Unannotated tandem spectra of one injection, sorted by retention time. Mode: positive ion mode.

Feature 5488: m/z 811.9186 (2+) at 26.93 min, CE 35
mz|rel_int
666.6929|13
680.0678|14
680.8173|56
723.1932|13
728.5724|4
736.7778|39
737.4790|100
788.8249|14
789.5009|7
793.7801|5
794.4777|13
1066.4663|7
1067.4810|6
1164.4965|7
1165.5432|13
1166.5068|16
1222.5455|7
1223.4912|8

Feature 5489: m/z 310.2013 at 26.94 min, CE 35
mz|rel_int
177.0029|6
202.0098|9
204.0443|17
207.9863|6
209.0296|7
211.1865|4
244.0498|29
245.0647|5
246.0348|58
247.1158|10
267.9696|36
282.0307|100
292.1855|4

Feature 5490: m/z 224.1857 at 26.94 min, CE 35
mz|rel_int
160.0770|3
177.9734|4
180.1257|4
182.9867|51
193.1902|5
196.2134|7
197.0392|4
200.8174|5
206.1459|13
207.1016|100
208.1375|77
209.9270|11

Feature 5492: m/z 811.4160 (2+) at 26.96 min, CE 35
mz|rel_int
666.1584|15
680.2532|58
681.0162|15
722.9612|20
728.1346|10
736.7293|100
737.4291|51
788.6548|33
793.9034|13
802.0539|6
1065.6217|7
1066.5208|8
1164.5674|11
1165.5031|20
1166.5142|8
1221.7975|8
1222.5693|10
1223.5829|4

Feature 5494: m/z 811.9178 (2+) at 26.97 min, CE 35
mz|rel_int
666.1802|9
666.8271|12
680.1931|27
680.8211|39
681.4316|14
722.8161|6
723.5580|13
728.5776|7
736.6576|36
737.4657|100
788.8337|22
789.4824|6
794.1517|10
802.6096|7
1164.4502|6
1165.4536|10
1166.4741|17
1222.7096|6

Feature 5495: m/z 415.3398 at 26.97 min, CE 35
mz|rel_int
142.1473|9
143.1880|6
147.1114|6
159.1719|5
161.1348|11
162.1393|8
173.1877|9
198.8442|7
255.2637|72
256.2280|86
273.1993|81
274.2114|100
369.3378|7
387.3799|15
396.2121|28
397.3059|42
404.1762|7
406.8524|17

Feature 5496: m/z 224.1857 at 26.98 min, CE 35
mz|rel_int
179.1524|4
182.9222|46
192.8936|3
197.0424|4
203.1826|3
207.0187|100
208.0862|45
210.1365|3

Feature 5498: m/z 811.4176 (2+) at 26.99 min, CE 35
mz|rel_int
666.5168|14
679.9102|13
680.5115|39
722.8605|12
727.7718|3
736.9308|100
737.9206|5
788.5400|20
793.6218|9
1065.4365|3
1066.4299|5
1164.6599|11
1165.5164|13
1166.5437|4
1222.5271|6

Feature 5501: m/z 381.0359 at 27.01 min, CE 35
mz|rel_int
312.0483|36
312.9664|100

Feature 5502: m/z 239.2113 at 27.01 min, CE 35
mz|rel_int
89.0421|10
109.0578|7
126.1224|8
131.1210|11
133.0769|19
151.1493|8
168.0819|12
178.1424|8
179.0884|13
180.9671|9
185.1749|10
197.0514|18
198.0867|11
203.1430|25
207.2484|11
208.2231|37
217.9691|24
221.1021|100

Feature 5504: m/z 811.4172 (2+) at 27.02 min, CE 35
mz|rel_int
666.1728|12
666.9672|7
680.2049|52
680.9662|18
722.9496|15
728.1410|8
736.7678|100
737.5777|45
788.3311|19
788.9941|11
793.5198|15
995.4712|4
1065.4934|4
1066.5134|5
1164.4863|9
1165.5278|20
1166.5503|6
1222.5024|9

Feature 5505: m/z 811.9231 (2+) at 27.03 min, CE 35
mz|rel_int
666.2675|6
666.9970|10
680.2227|20
681.0259|37
723.5728|13
728.5998|5
737.1606|100
737.9846|25
788.9939|20
794.1470|7
802.5848|5
1066.4760|4
1067.6105|4
1164.4794|5
1165.5256|12
1166.4781|12
1222.5142|4
1223.4349|6

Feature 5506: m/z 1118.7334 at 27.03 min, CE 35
mz|rel_int
413.1007|28
508.2816|60
568.3871|30
693.9206|42
774.2316|14
794.1847|39
794.8489|42
833.8000|19
892.7700|72
938.6089|10
1000.4719|24
1025.0625|90
1074.1324|14
1087.1902|100
1090.3739|43

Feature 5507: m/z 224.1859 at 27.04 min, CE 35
mz|rel_int
178.1028|5
182.9869|57
193.0492|4
207.1916|100
208.1489|55

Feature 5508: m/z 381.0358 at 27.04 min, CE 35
mz|rel_int
312.0135|31
313.0022|100

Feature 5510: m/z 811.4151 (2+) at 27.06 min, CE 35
mz|rel_int
666.1498|10
666.9548|6
679.7844|10
680.5075|61
723.0203|14
727.7215|4
736.7658|100
737.5025|34
788.4581|21
793.6041|10
794.2324|5
995.4488|4
1066.5287|6
1164.5603|9
1165.4481|19
1166.5830|5
1221.5452|4
1222.5249|5

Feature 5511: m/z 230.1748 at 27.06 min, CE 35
mz|rel_int
212.2520|100

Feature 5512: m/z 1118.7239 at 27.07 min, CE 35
mz|rel_int
397.2419|12
554.1604|45
707.8105|34
758.6475|16
771.1295|45
778.4741|12
982.4387|41
1033.0299|21
1068.9305|42
1101.2911|54
1101.9893|100

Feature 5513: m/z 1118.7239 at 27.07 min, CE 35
mz|rel_int
486.8530|15
648.5105|32
793.4409|70
870.0609|69
928.6599|41
956.1631|36
956.8677|54
1064.4818|19
1086.8973|100

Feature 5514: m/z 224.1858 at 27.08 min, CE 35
mz|rel_int
178.0788|6
182.9769|78
188.2059|6
196.0501|6
206.1650|9
207.1958|100
208.1517|72
209.9833|4

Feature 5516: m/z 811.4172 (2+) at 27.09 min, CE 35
mz|rel_int
666.2249|13
680.2443|45
680.9625|16
722.9090|18
727.9955|6
736.7679|100
737.4937|38
788.5337|29
793.4468|9
794.0469|6
802.0191|4
995.4062|5
1065.4534|5
1066.5020|7
1164.5874|8
1165.5693|16
1166.4878|7
1222.5974|8

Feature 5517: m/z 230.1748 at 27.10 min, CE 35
mz|rel_int
212.1328|100

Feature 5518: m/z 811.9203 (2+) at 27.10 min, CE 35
mz|rel_int
666.6304|13
680.1475|26
680.9430|58
682.0527|5
723.5825|16
728.6906|8
736.9063|77
737.5452|100
788.9736|36
794.2520|9
795.0833|5
802.3448|5
1066.5502|7
1067.4912|7
1164.6121|9
1165.5898|16
1166.5085|20
1223.4814|10

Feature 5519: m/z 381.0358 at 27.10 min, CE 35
mz|rel_int
311.9716|33
312.9699|100

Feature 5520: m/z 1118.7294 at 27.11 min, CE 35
mz|rel_int
359.3360|17
487.1598|45
648.1533|11
736.4133|13
938.6658|13
956.5258|100
1003.8806|5
1082.5287|30
1086.0631|27
1100.2333|39
1100.9319|36

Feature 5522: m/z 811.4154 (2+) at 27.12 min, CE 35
mz|rel_int
666.2363|12
666.8941|5
679.8154|6
680.4305|40
722.9832|9
728.0269|6
736.9216|100
737.9322|4
788.3448|17
789.0870|6
793.8547|5
995.3613|3
1066.4095|5
1164.5011|6
1165.4800|13
1166.6035|4
1222.5243|7

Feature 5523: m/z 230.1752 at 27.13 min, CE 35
mz|rel_int
212.2219|100

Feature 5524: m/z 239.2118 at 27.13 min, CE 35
mz|rel_int
89.0928|11
121.0392|18
163.1939|7
180.9352|7
182.8618|12
193.1438|8
195.1798|20
196.9172|9
203.1544|41
208.2228|90
211.1383|18
215.9715|10
218.1590|28
218.8624|8
221.1456|100
222.2088|11
226.8040|14
229.9598|14

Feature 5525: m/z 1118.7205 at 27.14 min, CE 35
mz|rel_int
682.1222|30
693.0862|100
1082.3793|55
1100.6494|32

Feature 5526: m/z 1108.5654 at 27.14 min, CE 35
mz|rel_int
418.1013|4
430.4708|17
472.4908|10
490.3027|21
574.3448|6
592.3757|19
634.3154|5
652.0626|8
652.6912|9
814.4274|15
916.4865|15
946.5001|10
958.4971|11
976.4254|100
1048.4226|42
1049.6302|13
1050.7161|14
1090.4883|33

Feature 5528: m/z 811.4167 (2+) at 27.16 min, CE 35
mz|rel_int
666.3967|15
680.2708|55
680.9541|18
722.9107|18
728.0565|6
736.7432|100
737.4779|36
788.7134|17
793.3034|4
793.9648|9
995.4338|4
1065.4178|4
1066.3768|7
1164.4987|9
1165.4607|21
1166.4987|7
1221.4457|4
1222.5322|10

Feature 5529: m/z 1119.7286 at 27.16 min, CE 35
mz|rel_int
521.4938|32
569.1347|12
576.9808|41
829.5798|16
837.3531|15
885.3838|16
933.4324|62
957.4906|100
984.9197|21
1033.3572|18
1101.6572|62

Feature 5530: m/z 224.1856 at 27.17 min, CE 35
mz|rel_int
182.9975|29
192.9489|5
195.9467|5
207.1051|100
208.1105|73

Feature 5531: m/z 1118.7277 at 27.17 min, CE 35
mz|rel_int
485.9182|70
566.4125|38
732.3520|84
794.4940|82
925.6010|100
956.2111|35
960.4821|26
971.7720|58
1030.6650|34

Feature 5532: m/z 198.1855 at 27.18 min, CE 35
mz|rel_int
69.0908|50
71.0512|19
79.0713|23
83.0377|100
85.1026|3
93.0661|43
95.1081|44
96.0787|5
97.0740|87
107.1239|51
114.0915|29
121.1607|48
125.1156|16
135.1021|19
139.1490|10
142.1246|14
180.2062|24
181.1521|6

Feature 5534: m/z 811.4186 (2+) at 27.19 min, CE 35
mz|rel_int
666.1912|12
666.8696|5
680.2328|51
681.0261|15
722.7829|11
728.0411|7
736.7448|100
737.5729|33
788.3287|19
789.0644|7
793.2562|5
794.0711|8
1065.5276|5
1066.4701|7
1164.4520|8
1165.4917|19
1166.4973|6
1222.5009|9

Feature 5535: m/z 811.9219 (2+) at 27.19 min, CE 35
mz|rel_int
666.1195|5
666.9442|11
680.1597|25
680.9255|42
722.7325|7
723.5429|9
728.6371|7
736.6154|31
737.4563|100
788.9075|22
793.8040|6
794.4656|8
1066.4647|6
1067.4045|5
1164.5132|7
1165.5675|11
1166.5376|17
1223.5952|7

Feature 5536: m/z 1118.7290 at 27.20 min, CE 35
mz|rel_int
486.3115|12
527.9684|18
537.1661|22
580.3297|20
956.4070|100
959.9287|25
996.7185|79
1041.3523|88
1082.5491|35
1096.5950|43
1100.7361|33

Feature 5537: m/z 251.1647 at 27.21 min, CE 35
mz|rel_int
88.9363|3
116.9745|16
130.0173|10
174.1330|5
175.0039|17
193.0107|4
195.0993|7
205.0421|4
233.1339|100

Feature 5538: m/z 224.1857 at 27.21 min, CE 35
mz|rel_int
160.8647|4
178.1305|9
183.0431|65
193.1685|4
197.0131|6
200.8528|6
206.1431|9
207.1774|100
208.0920|75
210.0888|3

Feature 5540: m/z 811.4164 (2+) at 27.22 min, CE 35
mz|rel_int
666.2197|14
680.2367|59
681.0432|16
722.7646|14
723.4747|5
728.1113|7
736.7410|100
737.4623|32
788.5165|25
793.6577|12
995.5571|4
1065.4601|5
1066.4653|9
1164.4795|9
1165.5168|22
1166.5951|7
1221.4951|4
1222.4734|8

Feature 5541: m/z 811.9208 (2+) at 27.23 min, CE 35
mz|rel_int
666.5812|13
680.6360|51
681.5966|13
723.1927|16
728.5248|6
736.7164|35
737.4875|100
738.4415|5
788.8019|15
789.4927|7
794.1334|15
802.5606|5
1066.4436|4
1067.4930|7
1164.6433|7
1165.5930|11
1166.5896|15
1223.6031|8

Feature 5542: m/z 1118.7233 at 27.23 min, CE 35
mz|rel_int
350.2809|8
429.2935|10
633.6895|17
891.7489|14
956.3895|100
957.4900|33
1038.2299|45
1100.0457|59

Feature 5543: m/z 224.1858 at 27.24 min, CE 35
mz|rel_int
153.1095|5
167.8901|3
183.0002|58
188.1089|4
189.1069|4
189.9130|3
193.0881|6
197.1230|8
206.0747|15
207.0645|92
208.1017|100
210.2186|4
214.9261|6

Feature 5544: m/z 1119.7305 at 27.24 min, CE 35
mz|rel_int
547.0713|21
810.7450|64
876.1661|69
987.3445|33
1045.6892|19
1087.1870|100

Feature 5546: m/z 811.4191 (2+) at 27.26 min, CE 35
mz|rel_int
666.1433|15
666.9755|5
680.2206|51
680.9940|14
722.7245|13
727.9188|5
736.7303|100
737.4625|26
788.3069|16
788.9891|8
793.8309|6
995.5320|4
1065.4716|6
1066.4327|8
1164.5955|8
1165.5292|19
1166.4623|6
1222.5515|9

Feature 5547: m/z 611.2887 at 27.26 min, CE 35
mz|rel_int
195.1517|11
196.1144|8
366.3516|12
367.4072|8
369.2857|8
370.2062|9
397.2552|37
398.2881|69
399.2122|87
436.2228|6
437.2247|8
438.2454|16
448.2140|14
449.2285|69
450.1823|100
579.2527|50
593.3332|8
594.4566|6

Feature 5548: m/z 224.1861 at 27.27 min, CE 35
mz|rel_int
165.1449|3
183.0296|79
188.1799|6
193.2040|3
196.1998|8
197.0214|3
198.9998|6
206.1603|11
207.1198|98
208.0631|100
210.1907|7

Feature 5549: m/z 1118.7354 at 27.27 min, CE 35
mz|rel_int
313.2100|65
537.7003|100
647.0449|49
654.8810|49
682.1805|88
988.4482|43
990.5804|44
1017.4133|44
1062.9928|89
1090.7874|74

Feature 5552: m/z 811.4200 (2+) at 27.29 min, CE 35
mz|rel_int
666.1957|10
666.9802|4
680.3631|54
681.3696|3
722.7452|9
723.5733|3
736.9008|100
737.8886|5
788.3357|13
789.0711|5
794.0983|9
801.9589|4
1066.5052|6
1164.6351|7
1165.5670|11
1166.5822|4
1222.4554|7

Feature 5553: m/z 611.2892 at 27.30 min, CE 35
mz|rel_int
195.1816|10
196.1088|10
236.2562|7
366.3334|9
367.2578|10
368.2314|6
369.2527|9
370.2728|10
397.1916|34
398.2309|57
399.2087|83
437.1152|11
438.1936|8
448.1603|19
449.2240|59
450.2617|100
578.5047|5
579.3305|40

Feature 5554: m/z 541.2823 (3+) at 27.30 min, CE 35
mz|rel_int
491.2897|26
498.0620|6
509.7125|18
525.7531|7
582.6088|3
679.7577|3
736.2747|100
736.9105|73

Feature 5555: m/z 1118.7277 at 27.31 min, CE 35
mz|rel_int
372.2102|21
647.4488|12
757.3885|47
790.5253|31
795.1580|23
819.6449|11
851.1976|31
995.8639|10
1075.4521|10
1086.3218|23
1100.8879|100

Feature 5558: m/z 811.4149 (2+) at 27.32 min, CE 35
mz|rel_int
666.2639|9
666.9394|4
679.8765|7
680.5271|42
722.7574|14
723.4579|5
728.0909|6
736.8932|100
737.9243|4
788.5407|23
793.6269|7
995.3997|4
1066.3774|8
1164.4834|7
1165.5085|16
1166.5463|4
1222.4293|7

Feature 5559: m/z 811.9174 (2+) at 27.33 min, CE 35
mz|rel_int
666.1907|7
666.9938|10
680.1809|20
680.9490|46
723.5078|13
736.6557|37
737.4404|100
789.0038|26
793.7900|7
794.5228|6
1066.5217|7
1067.4883|6
1164.4740|5
1165.4965|14
1166.5392|14
1167.6416|4
1222.4941|5
1223.5491|7

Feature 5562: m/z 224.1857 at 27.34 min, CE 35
mz|rel_int
178.1099|3
180.0139|3
182.9459|75
189.8850|3
193.0850|5
196.0197|9
197.0571|5
199.1031|3
200.9980|4
206.2448|11
207.1457|100
208.1581|85
210.2525|4

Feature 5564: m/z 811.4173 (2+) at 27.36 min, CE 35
mz|rel_int
666.2536|13
680.2634|52
680.9651|15
722.8289|12
728.1257|5
736.7739|100
737.4576|26
788.5331|21
793.6194|11
802.1414|4
1065.4701|4
1066.4044|7
1164.4679|7
1165.4381|20
1166.4647|6
1221.6825|4
1222.5679|6
1223.5990|3

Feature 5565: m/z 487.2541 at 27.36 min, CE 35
mz|rel_int
253.0501|10
352.7003|17
366.3998|11
379.2831|11
381.1128|33
383.0678|12
401.3118|10
405.7690|21
418.3829|23
431.0945|24
440.3917|13
443.1787|11
450.9258|53
459.4375|19
469.0241|100
470.0478|28
470.9788|26
478.3111|20

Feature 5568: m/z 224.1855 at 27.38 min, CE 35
mz|rel_int
161.1891|3
178.1915|4
182.8917|47
189.0429|3
193.1133|4
195.9980|6
197.0078|4
199.1937|3
207.0886|100
208.1295|97
209.9437|4

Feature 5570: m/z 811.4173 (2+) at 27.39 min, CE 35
mz|rel_int
666.2098|13
666.9095|4
680.3183|48
681.4590|5
723.0023|14
728.1857|6
736.9278|100
737.8337|4
788.5056|16
793.6425|9
995.3736|3
1065.4243|3
1066.4237|5
1164.4811|7
1165.5037|15
1166.5935|4
1221.6221|3
1222.6121|6

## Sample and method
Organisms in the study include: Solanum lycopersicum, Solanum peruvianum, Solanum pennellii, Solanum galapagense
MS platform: LTQ-FT (Thermo Fisher Scientific)
Sample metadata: organism: Solanum habrochaites; tissue: fruit; cultivar: LA1777
Data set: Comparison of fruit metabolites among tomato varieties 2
